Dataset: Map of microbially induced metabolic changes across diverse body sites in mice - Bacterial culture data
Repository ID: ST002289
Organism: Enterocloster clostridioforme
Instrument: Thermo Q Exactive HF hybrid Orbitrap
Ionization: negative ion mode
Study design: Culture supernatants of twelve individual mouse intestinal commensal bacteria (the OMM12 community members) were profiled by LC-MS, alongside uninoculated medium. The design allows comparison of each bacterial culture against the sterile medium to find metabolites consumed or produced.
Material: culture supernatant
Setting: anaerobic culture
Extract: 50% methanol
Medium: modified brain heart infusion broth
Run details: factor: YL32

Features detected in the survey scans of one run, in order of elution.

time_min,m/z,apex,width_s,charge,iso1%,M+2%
0.70,145.050,3.2e4,3,-,-,-
0.70,141.020,3.2e4,2,-,-,-
0.70,299.729,2.6e4,3,-,-,-
0.70,310.840,2.6e4,8,-,-,-
0.70,160.841,2.5e4,10,-,-,-
0.70,162.838,2.5e4,10,-,-,-
0.70,191.019,2.3e4,4,-,-,-
0.70,228.993,2.2e4,3,-,-,-
0.70,128.928,2.1e4,4,-,-,-
0.70,212.910,1.8e4,4,-,-,-
0.70,176.071,1.8e4,3,-,-,-
0.70,88.988,1.8e4,4,-,-,-
0.70,386.170,1.6e4,2,-,-,-
0.70,202.881,1.5e4,4,-,-,-
0.70,307.760,1.2e4,4,-,-,-
0.70,327.216,1.2e4,4,-,-,-
0.70,340.165,1.1e4,4,-,-,-
0.70,305.763,1.1e4,4,-,-,-
0.70,201.112,9.6e3,3,-,-,-
0.70,203.798,9.4e3,11,-,-,-
0.70,158.891,9.2e3,2,-,-,-
0.71,273.901,6.8e4,3,-,-,-
0.71,245.848,6.6e4,4,-,-,-
0.71,153.868,6.5e4,10,-,-,-
0.71,253.793,5.8e4,3,-,-,-
0.71,100.952,5.4e4,3,1,10,-
0.71,232.824,5.0e4,4,-,-,-
0.71,155.865,4.1e4,9,-,-,-
0.71,334.744,3.8e4,3,1,35,25
0.71,100.914,3.6e4,5,-,-,-
0.71,255.790,3.0e4,3,-,-,-
0.71,115.943,2.8e4,7,1,10,-
0.71,205.885,2.8e4,2,-,-,-
0.71,242.853,2.8e4,4,-,-,-
0.71,129.936,2.7e4,4,-,-,-
0.71,139.001,2.6e4,4,-,-,-
0.71,353.717,2.5e4,2,1,31,47
0.71,269.787,2.2e4,3,-,-,-
0.71,144.955,2.1e4,4,-,-,-
0.71,255.821,1.8e4,3,-,-,-
0.71,271.784,1.6e4,3,-,-,-
0.71,219.832,1.6e4,5,-,-,-
0.71,543.779,1.5e4,3,-,-,-
0.71,257.818,1.5e4,4,-,-,-
0.71,261.774,1.5e4,9,-,-,-
0.71,290.852,1.4e4,4,-,-,-
0.71,263.771,1.4e4,8,-,-,-
0.71,188.941,1.3e4,7,-,-,-
0.71,218.824,1.3e4,4,-,-,-
0.71,228.853,1.3e4,4,-,-,-
0.71,263.821,1.2e4,5,-,-,-
0.71,254.793,1.2e4,3,-,-,-
0.71,183.855,1.2e4,4,-,-,-
0.73,194.905,7.5e4,3,-,-,-
0.73,199.850,5.3e4,13,-,-,-
0.73,232.931,5.1e4,8,-,-,-
0.73,202.856,4.5e4,5,-,-,-
0.73,100.945,4.3e4,3,-,-,-
0.73,205.914,3.3e4,2,-,-,-
0.73,193.929,2.6e4,4,-,-,-
0.73,307.879,2.4e4,4,-,-,-
0.73,229.936,2.3e4,9,-,-,-
0.73,300.783,2.2e4,3,1,32,-
0.73,218.816,1.5e4,4,-,-,-
0.73,144.890,1.5e4,8,-,-,-
0.73,106.986,1.4e4,3,-,-,-
0.73,107.993,1.4e4,2,-,-,-
0.73,380.712,1.3e4,7,-,-,-
0.73,220.813,1.3e4,5,-,-,-
0.73,331.855,1.3e4,5,1,18,-
0.73,415.694,1.2e4,5,-,-,-
0.73,199.864,1.1e4,3,-,-,-
0.73,131.944,1.0e4,4,-,-,-
0.74,94.004,8.5e4,5,-,-,-
0.74,269.044,5.2e4,13,1,17,-
0.74,399.700,4.0e4,5,1,7,-
0.74,176.874,2.7e4,4,-,-,-
0.74,169.904,1.8e4,3,-,-,-
0.74,400.700,1.8e4,5,-,-,-
0.74,499.625,1.1e4,4,1,38,-
0.74,249.807,1.1e4,2,-,-,-
0.74,390.868,9.7e3,7,1,27,-
0.75,416.702,2.8e4,5,-,-,-
0.75,186.924,2.0e4,4,-,-,-
0.75,140.931,1.6e4,4,-,-,-
0.75,417.702,1.5e4,5,-,-,-
0.75,328.777,1.2e4,4,1,27,-
0.75,257.855,1.1e4,5,-,-,-
0.75,183.929,9.7e3,4,-,-,-
0.75,158.900,9.3e3,4,-,-,-
0.76,284.840,9.9e3,5,-,-,-
0.76,157.870,9.7e3,7,-,-,-
0.78,316.777,5.9e4,5,1,34,6
0.78,226.829,5.5e4,5,-,-,-
0.78,275.832,5.0e4,5,-,-,-
0.78,57.975,1.8e4,7,-,-,-
0.78,176.046,1.2e4,6,-,-,-
0.78,256.845,1.1e4,5,-,-,-
0.79,154.980,6.1e4,3,-,-,-
0.79,183.897,6.0e4,5,-,-,-
0.79,217.853,3.1e4,6,-,-,-
0.79,185.895,2.3e4,5,-,-,-
0.79,277.830,2.3e4,5,-,-,-
0.79,137.904,2.3e4,5,-,-,-
0.79,299.775,2.2e4,7,-,-,-
0.79,206.903,1.8e4,4,-,-,-
0.79,185.894,1.8e4,5,-,-,-
0.79,214.858,1.5e4,6,-,-,-
0.79,344.813,1.4e4,4,-,-,-
0.79,235.895,1.2e4,5,-,-,-
0.79,275.884,1.2e4,3,-,-,-
0.79,252.878,1.1e4,4,-,-,-
0.79,139.903,1.1e4,4,-,-,-
0.79,231.088,1.1e4,5,-,-,-
0.80,249.807,5.1e4,5,-,-,-
0.80,190.841,2.0e4,3,-,-,-
0.80,294.830,1.7e4,7,-,-,-
0.80,231.032,1.5e4,4,-,-,-
0.80,277.020,1.0e4,4,-,-,-
0.80,253.016,9.2e3,3,-,-,-
0.81,244.003,9.1e4,3,-,-,-
0.81,224.802,8.5e4,5,-,-,-
0.81,217.016,8.1e4,3,-,-,-
0.81,178.880,7.9e4,4,1,3,47
0.81,61.988,7.4e4,8,-,-,-
0.81,108.935,7.3e4,5,-,-,-
0.81,318.736,6.0e4,8,-,-,-
0.81,138.019,5.8e4,3,-,-,-
0.81,157.872,5.6e4,4,-,-,-
0.81,157.870,3.6e4,4,-,-,-
0.81,121.913,3.5e4,2,-,-,-
0.81,151.947,3.4e4,4,-,-,-
0.81,215.001,3.3e4,3,-,-,-
0.81,110.933,3.0e4,6,-,-,-
0.81,226.801,2.9e4,5,-,-,-
0.81,234.831,2.1e4,2,-,-,-
0.81,93.009,2.0e4,6,-,-,-
0.81,161.913,1.8e4,5,-,-,-
0.81,159.869,1.8e4,3,-,-,-
0.81,152.925,1.8e4,3,-,-,-
0.81,226.799,1.7e4,5,-,-,-
0.81,159.886,1.3e4,2,-,-,-
0.81,98.906,1.1e4,4,-,-,-
0.81,180.865,1.0e4,3,-,-,-
0.81,228.798,9.2e3,5,-,-,-
0.83,293.175,1.3e4,3,-,-,-
0.83,215.845,1.3e4,3,-,-,-
0.84,125.035,7.7e4,5,1,4,-
0.84,131.071,7.2e4,3,-,-,-
0.84,100.926,6.1e4,3,-,-,-
0.84,127.039,4.8e4,2,-,-,-
0.84,189.920,4.2e4,8,-,-,-
0.84,299.160,3.3e4,2,-,-,-
0.84,187.097,2.8e4,3,-,-,-
0.84,189.040,1.7e4,2,-,-,-
0.84,118.924,1.7e4,11,-,-,-
0.84,106.041,1.6e4,9,-,-,-
0.84,136.051,1.4e4,5,-,-,-
0.84,83.930,1.3e4,12,-,-,-
0.84,178.050,1.1e4,11,-,-,-
0.85,125.024,6.3e4,3,-,-,-
0.85,138.055,6.2e4,3,-,-,-
0.85,117.055,5.4e4,3,-,-,-
0.85,171.011,3.5e4,2,-,-,-
0.85,124.040,2.8e4,3,-,-,-
0.85,101.941,2.8e4,8,-,-,-
0.85,97.931,2.5e4,11,-,-,-
0.85,214.107,2.5e4,2,-,-,-
0.85,145.931,2.3e4,4,-,-,-
0.85,198.058,2.2e4,3,-,-,-
0.85,208.097,2.1e4,3,-,-,-
0.85,226.115,1.8e4,6,-,-,-
0.85,173.081,1.6e4,5,-,-,-
0.85,101.924,1.3e4,9,-,-,-
0.85,235.925,1.1e4,11,-,-,-
0.85,150.889,1.0e4,11,-,-,-
0.86,313.835,5.1e4,10,1,10,-
0.86,329.232,4.9e4,9,1,21,-
0.86,110.024,4.5e4,5,-,-,-
0.86,328.808,3.7e4,11,1,24,10
0.86,162.055,2.7e4,6,-,-,-
0.86,310.840,2.1e4,10,-,-,-
0.86,153.055,1.8e4,5,-,-,-
0.86,143.034,1.5e4,8,-,-,-
0.86,214.144,9.9e3,4,-,-,-
0.88,236.816,5.1e4,12,-,-,-
0.88,235.819,3.7e4,11,-,-,-
0.88,232.824,1.8e4,5,-,-,-
0.88,228.853,1.1e4,7,-,-,-
0.88,334.744,1.1e4,3,-,-,-
0.88,269.787,1.0e4,10,-,-,-
0.89,140.035,5.7e4,7,-,-,-
0.89,110.035,2.1e4,9,-,-,-
0.89,184.061,1.7e4,7,-,-,-
0.89,289.972,1.5e4,4,-,-,-
0.89,454.983,1.3e4,2,-,-,-
0.89,237.816,1.2e4,11,-,-,-
0.90,214.086,2.8e4,4,-,-,-
0.90,153.030,1.6e4,5,-,-,-
0.90,323.882,1.2e4,4,-,-,-
0.90,144.956,9.9e3,6,-,-,-
0.92,100.926,5.1e4,4,-,-,-
0.92,187.097,2.9e4,3,-,-,-
0.92,323.097,2.6e4,3,-,-,-
0.92,153.019,2.5e4,3,-,-,-
0.92,345.079,2.2e4,2,-,-,-
0.92,305.967,2.2e4,4,-,-,-
0.92,321.885,2.1e4,3,-,-,-
0.92,245.006,2.0e4,3,-,-,-
0.92,328.957,1.7e4,4,-,-,-
0.92,261.977,1.5e4,4,-,-,-
0.92,261.970,1.5e4,4,-,-,-
0.92,219.003,1.4e4,3,-,-,-
0.92,428.881,9.4e3,3,-,-,-
0.93,156.102,9.0e4,4,-,-,-
0.93,157.967,2.8e4,4,-,-,-
0.93,146.927,2.1e4,8,-,-,-
0.93,139.944,1.8e4,5,-,-,-
0.93,87.008,1.6e4,9,-,-,-
0.93,157.930,1.4e4,4,-,-,-
0.93,268.079,1.3e4,3,-,-,-
0.93,244.849,1.3e4,4,-,-,-
0.93,159.065,1.1e4,6,-,-,-
0.93,164.071,1.1e4,5,-,-,-
0.93,84.990,1.0e4,5,-,-,-
0.93,163.060,9.9e3,13,-,-,-
0.94,190.928,8.4e4,11,1,3,4
0.94,128.035,8.1e4,6,1,6,-
0.94,146.938,7.0e4,11,-,-,-
0.94,171.027,5.8e4,3,-,-,-
0.94,100.926,4.7e4,7,-,-,-
0.94,201.801,4.2e4,7,-,-,-
0.94,84.009,3.6e4,8,-,-,-
0.94,128.959,3.5e4,11,-,-,-
0.94,197.045,2.8e4,4,-,-,-
0.94,100.914,2.7e4,8,-,-,-
0.94,309.144,2.5e4,4,1,22,-
0.94,193.815,2.2e4,7,-,-,-
0.94,283.074,1.5e4,3,-,-,-
0.94,246.846,1.3e4,8,-,-,-
0.94,203.964,1.3e4,4,-,-,-
0.94,116.035,1.1e4,10,-,-,-
0.94,160.841,1.0e4,9,-,-,-
0.94,88.988,9.5e3,12,-,-,-
0.95,131.034,7.9e4,4,-,-,-
0.95,233.048,4.7e4,5,1,8,-
0.95,185.962,4.6e4,5,-,-,-
0.95,100.952,3.3e4,6,-,-,-
0.95,297.732,2.5e4,9,1,19,56
0.95,295.735,2.1e4,10,-,-,-
0.95,119.050,1.7e4,6,-,-,-
0.95,172.079,1.6e4,4,-,-,-
0.95,318.206,1.4e4,4,-,-,-
0.97,135.894,4.3e4,19,-,-,-
0.97,137.024,3.0e4,7,-,-,-
0.97,115.944,2.4e4,8,-,-,-
0.97,182.988,1.7e4,6,-,-,-
0.97,243.898,1.3e4,4,-,-,-
0.97,202.907,9.6e3,9,-,-,-
0.98,153.868,7.3e4,5,-,-,-
0.98,155.865,4.4e4,6,-,-,-
0.98,253.793,2.4e4,6,-,-,-
0.98,201.956,2.1e4,7,-,-,-
0.98,330.103,2.1e4,16,-,-,-
0.98,110.997,1.7e4,3,-,-,-
0.98,163.897,1.7e4,4,-,-,-
0.98,255.790,1.6e4,10,-,-,-
0.98,144.955,1.4e4,16,-,-,-
0.98,257.818,1.4e4,12,-,-,-
0.98,255.821,1.2e4,14,-,-,-
0.98,176.874,1.0e4,4,-,-,-
0.98,71.013,9.7e3,5,-,-,-
0.99,124.040,2.1e4,7,-,-,-
0.99,119.034,1.5e4,6,-,-,-
0.99,155.011,1.0e4,6,-,-,-
1.00,148.952,6.0e4,94,-,-,-
1.00,115.897,2.2e4,12,-,-,-
1.01,100.914,3.1e4,13,-,-,-
1.01,110.998,2.6e4,4,-,-,-
1.01,207.050,2.5e4,8,1,9,-
1.01,89.008,1.2e4,3,-,-,-
1.03,203.001,5.5e4,7,1,7,-
1.03,61.988,5.2e4,10,-,-,-
1.03,169.834,3.4e4,12,-,-,-
1.03,100.952,3.1e4,8,-,-,-
1.03,356.861,2.5e4,7,-,-,-
1.03,157.930,2.3e4,9,-,-,-
1.03,288.873,2.2e4,5,-,-,-
1.03,194.905,2.1e4,16,-,-,-
1.03,172.985,9.6e3,9,-,-,-
1.03,343.211,9.4e3,16,-,-,-
1.04,189.949,8.2e4,7,1,9,-
1.04,169.833,7.9e4,10,-,-,-
1.04,186.954,3.4e4,5,-,-,-
1.04,171.831,3.1e4,11,-,-,-
1.04,111.041,2.7e4,9,-,-,-
1.04,157.871,1.6e4,10,-,-,-
1.04,157.870,1.2e4,8,-,-,-
1.04,173.828,1.2e4,10,-,-,-
1.04,227.128,9.4e3,16,-,-,-
1.05,134.864,6.5e4,8,-,-,-
1.05,143.951,5.4e4,8,-,-,-
1.05,243.967,5.1e4,6,1,7,-
1.05,118.004,4.2e4,6,-,-,-
1.05,100.926,1.8e4,3,-,-,-
1.05,93.009,1.6e4,10,-,-,-
1.06,167.836,8.8e4,11,-,-,-
1.06,134.865,4.5e4,10,-,-,-
1.06,201.037,2.8e4,7,-,-,-
1.06,136.862,2.5e4,12,-,-,-
1.06,226.801,1.2e4,13,-,-,-
1.06,247.808,1.0e4,14,-,-,-
1.07,155.873,4.5e4,13,-,-,-
1.07,115.897,2.0e4,10,-,-,-
1.07,169.952,1.2e4,10,-,-,-
1.09,172.946,3.0e4,10,1,8,-
1.09,84.009,2.8e4,12,-,-,-
1.09,100.926,2.3e4,6,-,-,-
1.09,359.032,1.8e4,7,-,-,-
1.09,189.040,1.3e4,17,-,-,-
1.09,210.944,1.0e4,9,-,-,-
1.10,94.004,6.5e4,10,1,4,-
1.10,142.087,4.1e4,10,-,-,-
1.10,112.016,3.5e4,13,-,-,-
1.10,89.040,1.3e4,5,-,-,-
1.10,281.138,1.1e4,14,-,-,-
1.10,89.008,9.8e3,6,-,-,-
1.11,117.919,8.9e4,69,-,-,-
1.11,100.926,2.0e4,3,-,-,-
1.11,290.175,1.4e4,7,1,15,-
1.11,174.957,1.0e4,13,-,-,-
1.12,428.184,2.8e4,13,-,-,-
1.12,146.927,2.0e4,8,-,-,-
1.12,151.947,1.9e4,16,-,-,-
1.12,179.007,1.1e4,8,-,-,-
1.14,111.041,3.0e4,6,-,-,-
1.14,100.952,2.4e4,17,-,-,-
1.14,186.113,1.9e4,12,-,-,-
1.14,87.045,1.9e4,12,-,-,-
1.14,179.055,1.6e4,10,-,-,-
1.14,164.043,1.2e4,7,-,-,-
1.15,90.009,4.9e4,5,-,-,-
1.16,110.998,9.8e3,6,-,-,-
1.17,102.985,3.7e4,5,-,-,-
1.19,131.034,5.5e4,12,1,8,-
1.19,100.926,2.1e4,5,-,-,-
1.19,257.077,1.6e4,15,-,-,-
1.19,101.941,9.7e3,38,-,-,-
1.22,143.034,2.2e4,7,-,-,-
1.22,100.926,1.7e4,5,-,-,-
1.22,209.044,9.8e3,8,-,-,-
1.24,269.044,2.4e4,7,1,20,-
1.25,297.732,1.4e4,33,1,17,-
1.25,295.735,1.1e4,33,-,-,-
1.26,262.143,3.0e4,8,1,18,-
1.26,245.848,1.3e4,67,-,-,-
1.26,239.091,9.8e3,14,-,-,-
1.28,83.025,5.2e4,61,-,-,-
1.28,146.927,1.7e4,6,-,-,-
1.29,173.925,5.1e4,37,-,-,-
1.29,161.045,2.9e4,15,-,-,-
1.29,212.038,1.5e4,7,1,13,-
1.30,207.050,2.1e4,17,-,-,-
1.30,111.008,1.5e4,5,-,-,-
1.30,144.996,1.1e4,7,-,-,-
1.30,210.933,1.1e4,4,-,-,-
1.30,244.920,1.1e4,7,-,-,-
1.31,115.897,1.8e4,11,-,-,-
1.31,111.045,1.2e4,9,-,-,-
1.31,109.029,1.0e4,9,-,-,-
1.33,253.793,1.7e4,24,-,-,-
1.33,255.790,1.0e4,25,-,-,-
1.34,84.009,3.2e4,9,-,-,-
1.34,325.164,1.1e4,8,1,18,-
1.35,186.022,5.7e4,7,1,9,-
1.35,142.032,5.2e4,7,1,6,4
1.35,100.926,2.0e4,8,-,-,-
1.35,241.107,1.7e4,22,-,-,-
1.35,163.897,1.4e4,27,-,-,-
1.35,169.050,1.0e4,7,-,-,-
1.35,108.045,1.0e4,7,-,-,-
1.36,212.092,1.2e4,14,-,-,-
1.36,329.809,1.0e4,39,-,-,-
1.39,129.055,1.1e4,15,-,-,-
1.40,141.019,1.3e4,25,-,-,-
1.40,241.028,9.3e3,8,-,-,-
1.41,244.847,5.1e4,69,-,-,-
1.41,114.056,1.2e4,3,-,-,-
1.41,125.060,1.2e4,8,-,-,-
1.43,100.926,1.5e4,3,-,-,-
1.44,127.039,1.4e4,8,-,-,-
1.45,218.085,1.8e4,10,-,-,-
1.45,93.009,1.0e4,5,-,-,-
1.46,158.045,5.0e4,7,-,-,-
1.46,328.808,4.7e4,41,-,-,-
1.46,114.056,2.5e4,5,-,-,-
1.46,212.936,1.8e4,31,-,-,-
1.46,184.006,1.2e4,5,-,-,-
1.48,100.926,1.4e4,3,-,-,-
1.49,259.107,3.5e4,14,1,15,-
